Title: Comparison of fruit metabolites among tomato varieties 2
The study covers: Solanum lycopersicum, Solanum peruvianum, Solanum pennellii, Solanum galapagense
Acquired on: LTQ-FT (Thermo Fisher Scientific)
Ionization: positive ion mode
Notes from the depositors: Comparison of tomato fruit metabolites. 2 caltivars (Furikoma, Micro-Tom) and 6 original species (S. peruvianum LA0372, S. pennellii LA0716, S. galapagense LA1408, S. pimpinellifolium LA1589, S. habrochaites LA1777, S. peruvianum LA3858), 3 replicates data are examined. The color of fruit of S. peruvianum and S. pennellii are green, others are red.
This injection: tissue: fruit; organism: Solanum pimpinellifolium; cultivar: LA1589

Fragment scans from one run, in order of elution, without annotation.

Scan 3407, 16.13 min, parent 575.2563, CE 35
+++ [25-100%] | 500.0576; 557.3957; 461.8248; 566.1456; 446.0947; 336.1625; 300.2233; 411.0940; 429.0623; 412.7900
++ [5-25%] | 529.2195; 498.9949; 511.2452; 427.2547; 482.1126; 389.2657; 460.2620; 539.1956; 428.0815; 531.6065; 354.1951; 245.1229; 288.1169; 548.8092; 402.3951; 407.2150; 485.0010; 342.2399; 353.1685; 494.2089; 487.5300; 276.2531; 502.0046; 454.3555; 558.4493; 437.7020

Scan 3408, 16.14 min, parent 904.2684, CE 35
+++ [25-100%] | 308.1848; 742.0308; 273.1427
++ [5-25%] | 775.0462; 580.0019; 612.9551; 829.2495; 434.8578
+ [0-5%] | 470.1887

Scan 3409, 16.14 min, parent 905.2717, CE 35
+++ [25-100%] | 308.1138; 743.0876; 309.2331
++ [5-25%] | 273.1188; 742.1404; 274.1798; 830.2091; 580.9534; 776.1298; 434.9340; 436.0389
+ [0-5%] | 887.2686; 614.0287; 470.1381; 579.9375; 613.1089; 289.9785

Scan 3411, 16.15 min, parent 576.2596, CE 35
+++ [25-100%] | 558.2839; 366.0812; 501.1544; 286.3298; 554.9860
++ [5-25%] | 300.0521; 308.2078; 453.4000; 414.3907; 269.2108; 429.0750; 408.3378; 564.5675; 485.8606; 500.1722; 495.1429; 342.1422; 540.2836; 166.1420; 566.9822; 455.4053; 343.0001; 556.7833; 450.8865; 412.3984; 330.1378; 471.4297; 460.1690; 411.4134; 568.9807; 457.1930; 547.4172; 476.7492; 393.3884; 567.7844; 363.4474

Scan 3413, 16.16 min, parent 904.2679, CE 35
+++ [25-100%] | 308.1607; 742.0811
++ [5-25%] | 273.1348; 774.8320; 580.0710; 435.0282; 829.1562; 612.8183
+ [0-5%] | 470.1063; 596.8551

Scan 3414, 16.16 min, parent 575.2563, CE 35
+++ [25-100%] | 499.9818; 557.2169; 410.0753; 300.2148; 429.2386; 336.1375; 412.7065
++ [5-25%] | 427.2404; 275.8468; 411.1830; 446.2337; 345.1132; 525.3297; 288.3085; 299.1253; 538.8503; 331.2796; 552.4832; 382.1790; 324.9915; 407.3031; 290.2351; 516.5987; 327.1714; 291.2031; 354.0594; 460.3916; 298.1981; 517.9377; 216.1679; 558.9762; 553.3378; 472.3166; 470.2573; 545.9688; 225.0866

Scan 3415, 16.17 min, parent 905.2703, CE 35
+++ [25-100%] | 308.1284; 743.0128; 309.1718
++ [5-25%] | 273.0802; 581.0121; 741.9789; 274.1181; 776.0276; 830.2414
+ [0-5%] | 435.2295; 614.0021; 436.0877; 887.0524; 579.9179; 290.2130; 767.1099; 526.0861; 612.9188; 775.0355

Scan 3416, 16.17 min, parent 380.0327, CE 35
+++ [25-100%] | 311.9759

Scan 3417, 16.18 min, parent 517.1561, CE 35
+++ [25-100%] | 163.0689; 324.9568
++ [5-25%] | 355.1119; 388.1163; 499.1143
+ [0-5%] | 242.1346; 245.1487; 237.1059; 481.2545

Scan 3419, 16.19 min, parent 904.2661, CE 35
+++ [25-100%] | 308.0927; 742.0666
++ [5-25%] | 273.1574; 775.0714; 434.9906; 829.2120; 580.1404; 612.9857
+ [0-5%] | 886.2001; 574.0972; 596.9268; 579.3447; 459.1709; 560.9987; 417.2174; 667.3067

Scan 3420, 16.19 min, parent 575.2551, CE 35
+++ [25-100%] | 500.1216; 557.1199; 336.2354; 446.1266; 411.2180; 300.0154
++ [5-25%] | 327.0654; 290.2470; 460.1976; 289.0209; 429.1390; 453.4628; 502.8478; 233.0094; 498.1677; 559.1055; 410.2496; 566.2570; 524.8011; 216.1909; 389.3066; 428.2590; 449.9393; 544.3660; 181.1462; 479.9937; 274.1673; 496.3978; 386.7902; 514.7236; 482.1387; 226.2342; 256.2055; 546.3614; 260.0747; 287.7537

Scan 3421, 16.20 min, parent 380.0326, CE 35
+++ [25-100%] | 311.9544

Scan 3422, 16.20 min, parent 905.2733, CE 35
+++ [25-100%] | 308.0913; 743.0220; 309.2080
++ [5-25%] | 273.1965; 775.8779; 274.1389; 581.0939; 742.0070; 580.1489; 614.0194; 887.1516; 435.0876; 830.1843
+ [0-5%] | 562.0305; 894.1151; 766.9634; 612.8377; 470.2546; 757.9876; 436.0058; 668.1927; 291.1549; 579.1935; 598.2757; 460.0457; 442.3624; 513.8347; 413.1013; 776.5903; 384.9638

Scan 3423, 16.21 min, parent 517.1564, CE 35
+++ [25-100%] | 163.0271; 324.9048; 388.1742; 354.9010
++ [5-25%] | 242.1054; 435.5347; 499.1486; 502.3502; 498.3308; 285.1359
+ [0-5%] | 507.1768; 480.7998; 245.2887; 398.1752; 360.2880; 205.1389; 315.1227; 442.7562; 500.0594; 432.8370; 237.1342; 460.7943; 426.9912; 416.8478; 508.0296; 338.1973; 321.0378

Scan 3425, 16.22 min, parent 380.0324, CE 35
+++ [25-100%] | 311.9074

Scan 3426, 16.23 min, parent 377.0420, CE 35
+++ [25-100%] | 308.9702; 307.9771

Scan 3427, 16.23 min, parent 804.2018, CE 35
+++ [25-100%] | 520.9507; 273.0421; 641.9202
++ [5-25%] | 682.9881; 503.1054; 315.1834; 381.1086; 339.1910; 485.1458
+ [0-5%] | 297.1742; 729.5655; 383.1080; 417.2108; 284.0984; 466.9600

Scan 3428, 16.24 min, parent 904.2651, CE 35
+++ [25-100%] | 308.1516; 742.0817; 273.0976
++ [5-25%] | 775.1567; 580.0740; 434.7924; 886.0243; 613.0881; 561.2104; 829.2927; 524.8962; 766.1644
+ [0-5%] | 458.9575; 405.0642; 667.3755; 579.3580; 574.1740; 542.9606; 470.1958; 314.9847; 597.0258; 784.1979; 483.2567; 796.0606; 339.3502

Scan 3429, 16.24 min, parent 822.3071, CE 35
+++ [25-100%] | 322.2161; 804.1734; 304.1820; 339.0926; 286.2460
++ [5-25%] | 321.0024; 642.2922; 785.9662; 660.1014; 338.3106; 268.1075; 448.2239; 760.2391; 794.8831
+ [0-5%] | 484.1630; 466.3522; 624.2614; 500.7594; 768.0721; 250.1732; 600.2891; 636.2407; 628.3546; 778.2808; 700.4662; 692.9740; 739.3777; 498.2617; 460.0736; 584.2575; 646.3568; 542.5642

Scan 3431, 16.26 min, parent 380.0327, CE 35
+++ [25-100%] | 311.9749

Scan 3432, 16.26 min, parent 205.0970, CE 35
+++ [25-100%] | 188.1032

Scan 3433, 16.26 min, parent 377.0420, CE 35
+++ [25-100%] | 309.0116; 308.0137

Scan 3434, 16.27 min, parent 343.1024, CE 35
+++ [25-100%] | 181.1149; 334.1833; 163.0418
++ [5-25%] | 325.1326; 228.1395; 274.0481
+ [0-5%] | 275.1198; 319.7767; 324.1657; 145.1888; 298.1540

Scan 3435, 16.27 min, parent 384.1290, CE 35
+++ [25-100%] | 366.2735; 222.1674; 315.9140; 374.9204; 315.0294; 147.1510
++ [5-25%] | 148.0805; 367.1766; 338.1006; 348.3690; 230.2183; 204.1641; 300.1030; 239.1263; 338.9180; 314.2587; 217.1210; 361.6520; 137.9652; 120.0068; 254.1914
+ [0-5%] | 243.2865; 342.7590; 189.2279; 370.4314; 356.1637; 303.0196; 149.1629; 340.4049; 328.0098; 294.0253; 252.1311; 266.2529; 320.3565; 209.1337; 179.1563

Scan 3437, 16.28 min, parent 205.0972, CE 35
+++ [25-100%] | 188.0611

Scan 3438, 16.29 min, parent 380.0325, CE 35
+++ [25-100%] | 311.9505

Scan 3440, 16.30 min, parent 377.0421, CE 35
+++ [25-100%] | 309.0347; 308.0704

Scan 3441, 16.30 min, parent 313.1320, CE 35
+++ [25-100%] | 224.1716; 295.1470; 285.0325; 247.0865; 232.1147; 271.1197; 248.2604; 135.0651; 250.0450; 238.1393; 249.1675
++ [5-25%] | 304.0659; 267.2263; 246.0789; 151.0877; 122.0097; 203.9764; 212.1481; 207.0197; 280.7703; 205.9811; 235.0404; 133.0880; 223.0551; 106.9364; 243.2338; 217.1938; 296.0542; 211.0327; 285.9698; 275.1406; 270.1162; 284.1597; 253.0670; 179.1007; 239.0831

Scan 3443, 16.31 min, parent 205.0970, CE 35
+++ [25-100%] | 188.0766

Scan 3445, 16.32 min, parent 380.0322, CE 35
+++ [25-100%] | 311.9519

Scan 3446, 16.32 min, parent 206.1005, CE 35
+++ [25-100%] | 189.0319

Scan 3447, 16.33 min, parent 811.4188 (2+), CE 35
+++ [25-100%] | 736.9449; 680.2855
++ [5-25%] | 1165.5615; 722.9986; 793.6940; 788.2965; 666.5334; 681.0836; 1164.6217; 1222.5251; 788.8986; 1066.5181; 737.8500
+ [0-5%] | 802.0223; 1166.5845; 728.1655; 665.8988; 1065.4150; 1067.4790; 1221.5103; 1223.4519

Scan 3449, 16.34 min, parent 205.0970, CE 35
+++ [25-100%] | 188.1084

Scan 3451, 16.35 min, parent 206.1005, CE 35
+++ [25-100%] | 189.0570

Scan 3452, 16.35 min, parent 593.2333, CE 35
+++ [25-100%] | 205.2112; 188.1272

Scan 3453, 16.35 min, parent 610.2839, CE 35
+++ [25-100%] | 398.2334; 449.1909; 448.2415; 397.2648
++ [5-25%] | 578.4505; 195.1609; 577.8036; 369.1682; 437.1398; 366.2050; 368.2521; 365.3032; 196.1475; 236.1862; 436.2260; 593.2442
+ [0-5%] | 237.1129; 592.1646; 337.2565; 435.4394; 174.1384; 225.1359; 224.1434; 354.3375; 560.8715

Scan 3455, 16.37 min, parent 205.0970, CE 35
+++ [25-100%] | 188.0791

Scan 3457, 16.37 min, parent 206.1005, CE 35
+++ [25-100%] | 189.1093
+ [0-5%] | 188.2335

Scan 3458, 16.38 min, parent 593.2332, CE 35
+++ [25-100%] | 205.1791; 188.0803
+ [0-5%] | 285.1802

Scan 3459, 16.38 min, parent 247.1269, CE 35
+++ [25-100%] | 229.1007; 201.0286; 218.0953; 237.9593
++ [5-25%] | 219.0921; 205.0122; 171.9111; 206.1876; 146.1624; 162.1494; 166.1966; 215.0214; 170.9026; 211.1454; 210.2471; 120.1045
+ [0-5%] | 72.9761; 233.2684; 152.9937; 183.1045; 148.8463; 232.2440; 144.9464; 177.1076; 143.8852; 161.0796; 165.0806; 147.0896; 127.0240; 156.9561; 190.1111; 230.1068
